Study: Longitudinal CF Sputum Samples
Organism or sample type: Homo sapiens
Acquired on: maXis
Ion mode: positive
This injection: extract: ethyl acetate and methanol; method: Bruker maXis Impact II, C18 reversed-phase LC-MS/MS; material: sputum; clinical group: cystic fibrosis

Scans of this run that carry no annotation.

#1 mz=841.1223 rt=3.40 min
"Product m/z","Relative intensity"
"279.091","14"
"280.091","2"
"293.014","39"
"294.017","4"
"295.012","4"
"301.074","100"
"302.075","13"
"303.071","4"
"579.006","3"
"587.065","3"
"597.013","3"
"605.073","3"

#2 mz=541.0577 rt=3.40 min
"Product m/z","Relative intensity"
"108.040","11"
"116.024","3"
"156.010","100"
"157.011","6"
"158.007","4"
"267.122","2"
"271.032","76"
"272.034","8"
"273.029","6"
"301.073","3"

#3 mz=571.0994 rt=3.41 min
"Product m/z","Relative intensity"
"226.025","3"
"279.092","4"
"293.015","16"
"295.115","2"
"301.074","100"
"302.076","13"
"303.072","5"
"345.003","2"

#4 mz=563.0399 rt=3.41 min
"Product m/z","Relative intensity"
"108.041","6"
"156.011","10"
"204.042","4"
"271.033","5"
"279.090","16"
"280.092","5"
"283.118","8"
"293.016","100"
"293.139","6"
"294.017","12"
"295.012","12"
"295.113","7"
"295.155","10"
"296.015","4"
"297.127","5"
"301.074","15"
"308.981","8"
"326.991","19"
"335.047","4"
"344.999","17"
"346.005","6"
"363.007","8"

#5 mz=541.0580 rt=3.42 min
"Product m/z","Relative intensity"
"108.039","11"
"116.024","3"
"156.010","100"
"157.012","10"
"158.007","5"
"267.119","3"
"269.139","2"
"271.034","76"
"272.034","10"
"273.027","3"
"301.074","6"

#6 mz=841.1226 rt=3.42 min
"Product m/z","Relative intensity"
"279.092","4"
"293.014","40"
"294.016","5"
"295.011","4"
"301.074","100"
"302.077","16"
"303.072","5"

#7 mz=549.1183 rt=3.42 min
"Product m/z","Relative intensity"
"108.039","3"
"124.084","11"
"156.010","9"
"186.033","8"
"204.042","15"
"269.136","4"
"279.092","100"
"280.096","15"
"281.089","4"
"301.072","4"

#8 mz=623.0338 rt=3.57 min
"Product m/z","Relative intensity"
"247.934","6"
"289.938","5"
"291.937","6"
"331.953","11"
"333.954","8"
"351.959","10"
"353.957","4"
"373.966","7"
"393.970","22"
"413.981","15"
"415.974","18"
"455.990","18"
"457.980","9"
"475.996","26"
"477.990","33"
"478.996","5"
"494.013","5"
"540.006","96"
"541.018","13"
"558.020","27"
"559.024","5"
"623.032","100"

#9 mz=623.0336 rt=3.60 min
"Product m/z","Relative intensity"
"269.937","9"
"287.948","6"
"289.940","8"
"290.928","5"
"351.966","7"
"353.957","5"
"371.972","5"
"373.964","5"
"393.975","23"
"394.980","6"
"413.979","20"
"415.967","14"
"455.989","27"
"457.984","8"
"475.992","25"
"477.988","43"
"478.989","5"
"493.997","5"
"540.008","100"
"541.006","18"
"558.016","37"
"623.033","92"

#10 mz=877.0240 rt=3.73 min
"Product m/z","Relative intensity"
"285.023","3"
"307.004","100"
"308.007","15"
"309.000","46"
"310.003","4"
"611.004","2"

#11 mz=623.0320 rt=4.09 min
"Product m/z","Relative intensity"
"245.931","5"
"287.949","7"
"289.942","5"
"309.954","5"
"331.959","9"
"351.959","6"
"353.953","4"
"373.969","5"
"393.971","16"
"395.965","8"
"413.978","11"
"415.976","17"
"455.987","27"
"457.985","6"
"475.996","21"
"477.993","25"
"478.991","6"
"540.007","100"
"541.016","10"
"558.018","34"
"559.021","5"
"623.033","87"

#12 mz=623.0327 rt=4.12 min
"Product m/z","Relative intensity"
"287.950","6"
"289.947","7"
"291.939","5"
"331.951","9"
"333.952","5"
"351.961","9"
"353.958","5"
"373.972","6"
"391.967","4"
"393.970","27"
"395.966","6"
"411.978","6"
"413.976","10"
"415.976","17"
"455.990","26"
"457.982","8"
"475.994","26"
"477.992","39"
"540.006","100"
"541.013","12"
"558.019","36"
"623.033","92"

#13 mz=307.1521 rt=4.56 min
"Product m/z","Relative intensity"
"92.044","16"
"108.041","49"
"127.049","4"
"141.051","5"
"156.010","60"
"156.075","100"
"157.047","5"
"173.056","7"
"218.021","9"
"221.050","4"
"230.079","7"
"245.100","10"

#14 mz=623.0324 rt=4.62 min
"Product m/z","Relative intensity"
"125.988","6"
"245.937","5"
"267.941","4"
"287.949","5"
"289.945","6"
"291.941","5"
"329.957","5"
"331.955","14"
"351.961","11"
"353.957","7"
"373.965","8"
"393.973","27"
"413.980","15"
"415.972","15"
"455.987","20"
"475.991","27"
"476.995","5"
"477.989","58"
"540.009","100"
"541.012","10"
"558.017","49"
"623.033","94"

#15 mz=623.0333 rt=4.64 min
"Product m/z","Relative intensity"
"245.934","4"
"248.916","6"
"289.946","7"
"331.954","13"
"349.966","5"
"351.958","10"
"353.953","5"
"393.972","18"
"394.973","4"
"411.995","4"
"413.979","13"
"415.978","8"
"455.986","10"
"457.983","6"
"475.991","21"
"477.989","40"
"540.007","93"
"541.010","11"
"542.020","5"
"558.022","37"
"559.017","5"
"623.034","100"

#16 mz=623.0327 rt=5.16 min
"Product m/z","Relative intensity"
"125.989","4"
"311.942","4"
"331.961","9"
"333.950","5"
"349.970","7"
"351.962","10"
"352.949","4"
"353.955","5"
"393.975","25"
"395.966","5"
"413.980","12"
"415.975","17"
"455.985","14"
"457.983","8"
"476.000","17"
"477.994","33"
"478.990","5"
"540.007","100"
"541.009","10"
"558.021","34"
"559.018","5"
"623.034","100"

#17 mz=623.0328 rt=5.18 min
"Product m/z","Relative intensity"
"125.990","4"
"267.941","6"
"269.937","4"
"287.948","4"
"289.949","5"
"290.924","5"
"331.957","12"
"351.959","14"
"393.973","20"
"395.976","4"
"413.980","13"
"415.976","11"
"455.986","19"
"475.990","16"
"477.991","42"
"496.004","5"
"520.005","4"
"540.008","90"
"541.012","13"
"558.013","39"
"559.022","4"
"623.034","100"

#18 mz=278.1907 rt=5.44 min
"Product m/z","Relative intensity"
"84.076","8"
"91.050","43"
"105.066","55"
"106.069","5"
"117.067","51"
"118.069","6"
"129.067","13"
"155.084","26"
"178.076","12"
"179.083","22"
"191.084","52"
"192.090","12"
"193.100","10"
"203.084","6"
"204.092","14"
"205.100","35"
"207.116","5"
"218.108","36"
"219.111","7"
"233.132","100"
"234.135","23"
"278.191","83"

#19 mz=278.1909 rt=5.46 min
"Product m/z","Relative intensity"
"84.076","6"
"91.050","37"
"105.066","50"
"106.070","4"
"117.067","46"
"118.070","4"
"129.067","10"
"155.084","22"
"178.076","11"
"179.084","17"
"191.084","49"
"192.090","12"
"193.100","8"
"203.084","5"
"204.092","11"
"205.100","28"
"207.116","5"
"218.108","32"
"219.112","6"
"233.132","100"
"234.136","22"
"278.191","86"

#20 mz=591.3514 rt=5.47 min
"Product m/z","Relative intensity"
"105.067","3"
"117.066","4"
"191.085","2"
"233.132","17"
"234.133","4"
"278.191","100"
"279.194","23"
"280.195","2"

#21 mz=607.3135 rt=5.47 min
"Product m/z","Relative intensity"
"123.036","4"
"233.133","11"
"234.134","4"
"278.191","100"
"279.193","28"
"293.168","4"

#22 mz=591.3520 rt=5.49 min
"Product m/z","Relative intensity"
"91.050","3"
"105.065","3"
"117.067","3"
"191.083","2"
"233.132","23"
"234.132","3"
"278.191","100"
"279.195","17"
"280.197","3"

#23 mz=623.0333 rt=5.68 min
"Product m/z","Relative intensity"
"287.952","8"
"289.944","5"
"291.937","6"
"309.948","5"
"331.954","11"
"333.961","5"
"351.963","7"
"373.970","4"
"393.969","34"
"413.978","15"
"415.974","8"
"455.985","21"
"457.990","5"
"475.996","17"
"477.989","38"
"478.999","5"
"495.998","7"
"540.008","75"
"541.008","15"
"558.017","38"
"559.020","5"
"623.034","100"

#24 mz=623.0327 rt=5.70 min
"Product m/z","Relative intensity"
"125.987","7"
"269.937","10"
"287.952","6"
"289.939","5"
"291.939","8"
"331.956","19"
"333.948","6"
"351.960","8"
"354.945","5"
"393.973","20"
"395.966","6"
"413.977","23"
"415.972","15"
"455.991","25"
"457.979","7"
"475.994","25"
"477.990","50"
"540.007","100"
"541.010","12"
"558.014","41"
"559.018","6"
"623.031","92"

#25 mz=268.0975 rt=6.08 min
"Product m/z","Relative intensity"
"123.078","1"
"131.000","3"
"149.008","2"
"177.007","1"
"179.109","1"
"184.111","14"
"185.114","2"
"196.132","1"
"209.075","1"
"211.096","1"
"212.106","24"
"213.112","4"
"240.094","2"
"268.097","100"

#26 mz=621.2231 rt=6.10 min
"Product m/z","Relative intensity"
"322.107","100"
"323.109","19"
"331.953","4"
"393.975","5"
"413.980","4"
"415.974","3"
"455.988","5"
"475.999","5"
"477.988","8"
"540.005","23"
"558.015","7"

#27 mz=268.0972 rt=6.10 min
"Product m/z","Relative intensity"
"119.089","6"
"123.079","4"
"130.998","10"
"149.013","4"
"177.006","7"
"184.113","13"
"212.106","23"
"268.097","100"

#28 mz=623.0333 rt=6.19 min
"Product m/z","Relative intensity"
"123.040","5"
"125.991","6"
"269.935","6"
"290.927","8"
"291.937","10"
"322.106","6"
"331.956","19"
"351.962","14"
"393.973","16"
"395.963","8"
"413.979","13"
"415.976","7"
"455.989","17"
"457.979","6"
"475.994","22"
"477.990","36"
"478.992","6"
"540.007","93"
"541.012","7"
"558.018","41"
"559.019","5"
"623.033","100"

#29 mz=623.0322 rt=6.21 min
"Product m/z","Relative intensity"
"288.934","5"
"289.943","6"
"309.953","7"
"323.150","6"
"331.955","15"
"351.960","10"
"353.960","8"
"373.956","7"
"391.970","6"
"393.969","21"
"413.976","15"
"415.972","17"
"455.990","19"
"475.995","30"
"477.991","35"
"478.987","5"
"494.000","7"
"540.007","100"
"541.007","16"
"558.018","39"
"559.019","6"
"623.032","80"

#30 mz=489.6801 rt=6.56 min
"Product m/z","Relative intensity"
"240.070","3"
"258.080","4"
"268.097","43"
"269.102","7"
"276.092","4"
"305.082","13"
"314.087","29"
"315.090","3"
"316.086","3"
"319.098","39"
"320.100","4"
"328.103","58"
"329.105","5"
"333.114","98"
"334.116","10"
"342.068","3"
"342.119","100"
"343.122","10"
"360.077","3"
"370.099","5"
"388.108","9"
"489.680","7"

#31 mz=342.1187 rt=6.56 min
"Product m/z","Relative intensity"
"212.105","8"
"256.097","2"
"268.098","100"
"269.099","20"
"286.104","2"
"314.087","4"
"319.094","2"
"328.105","2"
"329.029","2"
"342.118","2"

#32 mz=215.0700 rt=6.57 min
"Product m/z","Relative intensity"
"103.001","83"
"113.958","100"
"121.098","64"
"204.065","58"
"212.108","74"

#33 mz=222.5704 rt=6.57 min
"Product m/z","Relative intensity"
"112.986","39"
"113.960","34"
"130.999","100"
"149.010","59"
"164.979","18"
"167.021","23"
"181.043","18"
"212.107","45"

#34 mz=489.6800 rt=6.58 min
"Product m/z","Relative intensity"
"240.070","3"
"258.081","5"
"268.097","48"
"269.101","8"
"276.091","5"
"305.082","17"
"314.088","32"
"315.090","3"
"316.087","3"
"319.098","44"
"320.101","5"
"328.103","59"
"329.105","5"
"333.114","100"
"334.116","11"
"342.069","4"
"342.119","99"
"343.121","11"
"360.078","4"
"370.098","6"
"388.108","10"
"489.679","8"

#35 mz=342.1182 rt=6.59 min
"Product m/z","Relative intensity"
"158.094","3"
"184.112","2"
"212.107","6"
"256.098","2"
"268.097","100"
"269.101","18"
"286.105","3"
"314.088","4"
"328.104","3"
"329.035","2"
"342.121","2"

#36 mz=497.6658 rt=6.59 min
"Product m/z","Relative intensity"
"256.096","2"
"268.097","100"
"269.102","14"
"327.083","14"
"328.090","4"
"329.031","3"
"336.121","3"
"340.103","3"
"341.100","50"
"342.104","10"
"370.074","17"
"371.080","5"
"374.069","7"
"375.070","2"
"384.078","3"
"385.073","2"
"386.071","23"
"387.073","4"
"414.101","3"

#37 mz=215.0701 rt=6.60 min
"Product m/z","Relative intensity"
"113.958","67"
"123.075","62"
"131.928","70"
"201.050","51"
"204.062","91"
"212.107","100"

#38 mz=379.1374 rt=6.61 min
"Product m/z","Relative intensity"
"131.000","5"
"240.068","16"
"258.081","12"
"268.097","86"
"269.102","21"
"270.101","8"
"276.092","14"
"294.101","5"
"305.084","25"
"314.087","44"
"319.098","30"
"321.095","7"
"324.051","6"
"328.103","67"
"329.103","7"
"333.116","59"
"334.113","7"
"336.123","100"
"337.125","20"
"342.067","5"
"342.120","64"
"370.097","8"

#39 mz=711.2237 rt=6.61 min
"Product m/z","Relative intensity"
"123.040","10"
"137.054","4"
"223.090","6"
"237.108","4"
"267.126","4"
"336.123","100"
"337.125","13"
"388.074","4"
"395.247","5"
"398.092","76"
"399.099","19"
"416.103","62"
"417.102","11"

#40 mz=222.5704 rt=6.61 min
"Product m/z","Relative intensity"
"84.989","17"
"105.069","15"
"130.998","100"
"149.007","20"

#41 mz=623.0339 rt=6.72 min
"Product m/z","Relative intensity"
"123.038","5"
"125.990","6"
"289.945","9"
"291.945","5"
"331.954","12"
"333.952","5"
"336.122","7"
"351.964","9"
"352.947","5"
"393.967","21"
"395.970","8"
"413.976","11"
"415.970","15"
"455.988","21"
"457.987","7"
"475.994","35"
"477.991","34"
"540.007","100"
"541.012","15"
"558.017","40"
"559.016","4"
"623.032","77"

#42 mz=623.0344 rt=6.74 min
"Product m/z","Relative intensity"
"269.940","5"
"289.942","7"
"290.928","7"
"329.962","5"
"331.951","9"
"336.122","13"
"337.161","8"
"349.966","5"
"351.958","10"
"352.941","5"
"353.163","5"
"393.970","19"
"413.976","10"
"414.970","5"
"415.976","13"
"455.985","13"
"475.990","18"
"477.991","45"
"540.008","93"
"541.009","18"
"558.022","29"
"623.030","100"

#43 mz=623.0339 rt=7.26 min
"Product m/z","Relative intensity"
"123.040","8"
"181.080","6"
"193.083","8"
"207.095","5"
"209.075","8"
"251.126","5"
"269.933","5"
"331.952","7"
"351.960","11"
"391.975","5"
"393.972","23"
"413.976","17"
"415.972","13"
"455.987","25"
"475.994","15"
"477.987","31"
"478.986","6"
"540.006","100"
"541.007","12"
"558.019","29"
"559.022","7"
"623.034","73"

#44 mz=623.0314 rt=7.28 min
"Product m/z","Relative intensity"
"209.077","6"
"279.118","7"
"289.947","9"
"291.936","5"
"309.956","6"
"331.954","8"
"351.182","6"
"351.955","8"
"353.956","5"
"354.944","5"
"393.971","26"
"395.963","6"
"411.984","7"
"413.980","13"
"415.971","15"
"455.989","20"
"475.993","30"
"477.988","30"
"540.007","84"
"541.009","11"
"558.019","32"
"623.031","100"

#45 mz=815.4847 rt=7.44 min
"Product m/z","Relative intensity"
"123.038","10"
"137.054","7"
"138.055","8"
"167.034","8"
"168.067","5"
"184.071","100"
"186.072","7"
"195.096","10"
"207.998","22"
"237.109","10"
"251.129","9"
"264.268","32"
"265.274","6"
"274.093","8"
"275.091","7"
"292.098","6"
"323.148","5"
"366.139","5"
"511.244","5"

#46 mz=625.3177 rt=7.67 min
"Product m/z","Relative intensity"
"123.041","4"
"181.084","3"
"209.080","2"
"251.126","2"
"331.953","3"
"351.958","3"
"393.972","5"
"413.979","6"
"415.971","3"
"457.991","3"
"475.999","6"
"477.989","9"
"540.008","18"
"541.018","3"
"558.019","8"
"622.031","100"
"623.033","28"

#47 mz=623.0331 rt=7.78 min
"Product m/z","Relative intensity"
"181.081","6"
"193.083","8"
"251.124","6"
"285.956","6"
"323.144","9"
"337.162","7"
"341.140","6"
"351.964","9"
"393.970","28"
"395.970","7"
"413.987","12"
"415.974","18"
"455.987","13"
"457.981","9"
"475.995","17"
"477.991","37"
"539.957","7"
"540.009","100"
"541.008","17"
"558.015","33"
"559.021","9"
"623.033","97"

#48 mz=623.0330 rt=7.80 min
"Product m/z","Relative intensity"
"99.040","7"
"181.080","9"
"193.084","10"
"204.972","7"
"248.910","6"
"295.151","8"
"307.150","11"
"323.149","6"
"331.952","14"
"349.963","10"
"353.956","8"
"393.975","16"
"395.971","10"
"413.978","31"
"415.973","8"
"455.987","29"
"475.995","31"
"477.988","50"
"540.007","100"
"541.011","16"
"558.017","36"
"623.034","84"

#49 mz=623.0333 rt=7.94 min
"Product m/z","Relative intensity"
"123.040","7"
"269.936","6"
"289.943","7"
"331.954","10"
"333.951","7"
"351.964","9"
"353.959","6"
"377.269","5"
"391.973","6"
"393.968","13"
"395.961","6"
"413.981","14"
"415.975","11"
"455.991","14"
"475.997","21"
"477.990","38"
"479.005","5"
"520.001","6"
"540.005","100"
"541.011","9"
"558.016","34"
"623.033","80"

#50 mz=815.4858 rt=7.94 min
"Product m/z","Relative intensity"
"123.040","8"
"138.053","10"
"179.068","5"
"184.072","100"
"185.072","7"
"186.075","7"
"204.085","4"
"205.090","5"
"207.998","18"
"209.077","6"
"251.126","4"
"252.267","6"
"264.267","23"
"274.094","6"
"281.139","4"
"282.282","5"
"325.171","4"
"327.144","4"
"366.141","4"
"605.550","7"
"630.614","4"
"633.583","5"

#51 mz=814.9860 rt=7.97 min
"Product m/z","Relative intensity"
"86.091","4"
"123.039","6"
"123.077","4"
"126.049","8"
"137.053","5"
"138.053","14"
"168.062","11"
"184.073","100"
"185.078","9"
"186.077","12"
"195.092","5"
"197.078","4"
"204.085","6"
"207.996","12"
"209.075","4"
"264.269","27"
"267.122","4"
"274.091","7"
"282.277","4"
"292.105","5"
"605.553","5"
"631.557","4"

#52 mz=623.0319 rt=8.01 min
"Product m/z","Relative intensity"
"137.057","9"
"179.103","7"
"181.084","8"
"193.083","9"
"289.947","7"
"311.955","9"
"331.955","9"
"351.960","13"
"393.975","21"
"413.978","26"
"415.977","7"
"416.965","8"
"455.989","24"
"457.984","7"
"475.995","21"
"477.990","32"
"478.987","8"
"540.008","100"
"541.010","13"
"558.018","36"
"559.020","8"
"623.033","80"

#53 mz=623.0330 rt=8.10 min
"Product m/z","Relative intensity"
"121.059","8"
"123.037","14"
"237.107","8"
"245.928","6"
"269.940","7"
"274.933","6"
"289.946","11"
"309.130","6"
"331.952","11"
"351.961","14"
"373.960","6"
"393.973","23"
"413.979","22"
"415.975","25"
"455.988","24"
"457.985","8"
"475.997","22"
"477.990","37"
"540.006","100"
"541.014","10"
"558.016","32"
"623.033","90"

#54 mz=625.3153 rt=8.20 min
"Product m/z","Relative intensity"
"123.038","3"
"137.053","3"
"181.082","3"
"255.125","2"
"325.164","2"
"331.954","3"
"351.961","3"
"353.952","2"
"367.174","2"
"393.972","6"
"413.971","4"
"455.988","3"
"475.988","3"
"477.991","8"
"540.007","16"
"541.014","3"
"558.018","7"
"622.029","100"
"623.033","22"

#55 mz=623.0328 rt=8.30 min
"Product m/z","Relative intensity"
"137.054","8"
"164.078","5"
"223.097","7"
"251.126","6"
"289.943","8"
"295.156","6"
"309.129","6"
"327.144","5"
"331.959","7"
"333.951","6"
"351.961","8"
"393.974","30"
"413.980","11"
"415.978","8"
"455.987","15"
"457.988","9"
"475.999","15"
"477.990","33"
"540.009","100"
"541.011","10"
"558.016","26"
"623.031","78"

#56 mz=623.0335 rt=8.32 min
"Product m/z","Relative intensity"
"123.038","8"
"181.082","9"
"193.081","8"
"329.959","8"
"331.953","14"
"333.953","8"
"341.304","9"
"351.961","13"
"373.957","11"
"379.189","8"
"393.969","24"
"395.975","8"
"413.976","17"
"415.972","23"
"455.986","39"
"457.983","8"
"475.996","29"
"477.989","47"
"540.007","100"
"541.002","11"
"558.017","32"
"623.032","81"

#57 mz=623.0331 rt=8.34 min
"Product m/z","Relative intensity"
"123.040","11"
"209.078","8"
"237.111","10"
"251.123","9"
"269.940","9"
"279.122","9"
"287.945","11"
"289.946","9"
"290.928","8"
"309.950","8"
"331.956","12"
"351.964","10"
"393.970","19"
"413.985","17"
"455.992","24"
"475.993","30"
"477.989","45"
"540.007","100"
"541.011","15"
"558.017","32"
"559.022","8"
"623.032","76"

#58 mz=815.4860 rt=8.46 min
"Product m/z","Relative intensity"
"123.039","3"
"138.053","7"
"167.034","3"
"168.063","8"
"184.071","100"
"185.076","9"
"197.076","2"
"204.087","6"
"207.998","16"
"223.095","3"
"256.084","2"
"264.268","12"
"265.274","3"
"274.092","6"
"292.104","2"
"325.158","2"
"366.140","5"
"367.146","4"
"605.551","5"
"627.533","3"
"631.573","3"
"633.582","4"

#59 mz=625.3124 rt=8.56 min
"Product m/z","Relative intensity"
"123.039","3"
"137.055","3"
"181.082","4"
"235.091","3"
"255.126","2"
"331.963","2"
"351.963","3"
"353.958","2"
"393.972","4"
"413.990","2"
"415.972","4"
"455.988","4"
"475.993","4"
"477.990","7"
"540.007","19"
"541.008","7"
"558.019","5"
"622.029","100"
"623.031","25"

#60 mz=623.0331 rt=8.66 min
"Product m/z","Relative intensity"
"123.039","17"
"125.052","10"
"137.054","8"
"181.083","8"
"237.105","9"
"279.120","9"
"289.940","12"
"331.953","11"
"337.161","7"
"351.963","10"
"353.958","10"
"393.967","27"
"413.974","13"
"415.972","24"
"455.988","16"
"457.987","8"
"475.995","26"
"477.990","35"
"540.007","100"
"541.012","12"
"558.021","33"
"623.032","81"

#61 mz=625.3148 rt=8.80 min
"Product m/z","Relative intensity"
"123.038","6"
"137.054","3"
"209.080","3"
"281.134","3"
"289.947","3"
"295.117","3"
"309.132","4"
"331.950","3"
"339.141","3"
"351.963","3"
"353.165","2"
"393.974","5"
"413.981","2"
"455.991","4"
"475.992","4"
"477.991","7"
"495.996","3"
"540.008","22"
"541.015","3"
"558.016","7"
"622.031","100"
"623.032","23"

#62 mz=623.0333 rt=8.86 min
"Product m/z","Relative intensity"
"101.057","9"
"123.040","30"
"137.054","11"
"193.086","11"
"237.111","13"
"295.120","9"
"329.957","9"
"331.948","23"
"333.955","9"
"391.988","11"
"393.974","26"
"395.967","12"
"413.980","29"
"415.973","17"
"455.985","20"
"457.986","12"
"475.997","26"
"477.990","48"
"478.978","9"
"540.008","98"
"558.019","39"
"623.034","100"

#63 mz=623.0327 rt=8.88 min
"Product m/z","Relative intensity"
"181.082","9"
"184.071","9"
"223.093","12"
"237.114","8"
"251.126","8"
"289.942","11"
"291.937","10"
"293.136","8"
"349.201","7"
"351.959","14"
"353.955","13"
"379.173","8"
"393.972","11"
"415.969","22"
"455.988","32"
"457.983","9"
"475.995","20"
"477.993","19"
"540.004","95"
"541.009","16"
"558.018","26"
"623.034","100"
